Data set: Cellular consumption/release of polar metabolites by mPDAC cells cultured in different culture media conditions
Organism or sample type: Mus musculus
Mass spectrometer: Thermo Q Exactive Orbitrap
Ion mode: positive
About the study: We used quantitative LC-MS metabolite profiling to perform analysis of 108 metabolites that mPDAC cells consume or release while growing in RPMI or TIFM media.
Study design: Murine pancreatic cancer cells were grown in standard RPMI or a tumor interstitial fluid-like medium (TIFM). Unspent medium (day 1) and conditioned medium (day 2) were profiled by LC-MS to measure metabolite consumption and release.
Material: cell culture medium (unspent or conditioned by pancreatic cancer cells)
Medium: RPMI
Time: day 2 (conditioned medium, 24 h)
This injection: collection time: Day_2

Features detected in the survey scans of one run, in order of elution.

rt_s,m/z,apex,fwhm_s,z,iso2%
482,176.483,1.5e5,14,-,-
482,192.272,1.5e5,19,-,-
482,74.852,1.5e5,20,-,-
482,98.828,1.5e5,11,-,-
482,463.679,1.4e5,8,-,-
482,85.203,1.4e5,22,-,-
482,98.002,1.3e5,12,-,-
482,74.540,1.2e5,17,-,-
482,90.458,1.2e5,18,-,-
482,201.665,1.2e5,17,-,-
482,85.207,1.1e5,15,-,-
482,72.699,1.1e5,18,-,-
483,306.031,3.5e5,12,-,-
483,523.466,2.9e5,18,-,-
483,668.147,2.8e5,9,-,-
483,136.107,2.6e5,12,-,-
483,159.475,2.1e5,18,-,-
483,115.618,1.9e5,19,-,-
483,232.649,1.9e5,15,-,-
483,384.582,1.9e5,12,-,-
483,111.360,1.7e5,17,-,-
483,112.087,1.6e5,34,-,-
483,130.864,1.5e5,19,-,-
483,73.611,1.2e5,24,-,-
483,77.766,1.2e5,15,-,-
484,159.537,5.4e5,11,-,-
484,121.095,3.9e5,8,-,-
484,333.170,3.0e5,11,-,-
484,158.611,1.9e5,14,-,-
484,222.113,1.8e5,9,-,-
484,471.102,1.8e5,15,-,-
484,271.361,1.6e5,21,-,-
484,97.533,1.5e5,17,-,-
484,312.403,1.5e5,18,-,-
484,216.326,1.5e5,18,-,-
484,102.889,1.3e5,17,-,-
484,75.487,1.3e5,5,-,-
484,87.603,1.2e5,15,-,-
484,90.042,9.9e4,11,-,-
484,81.207,9.8e4,26,-,-
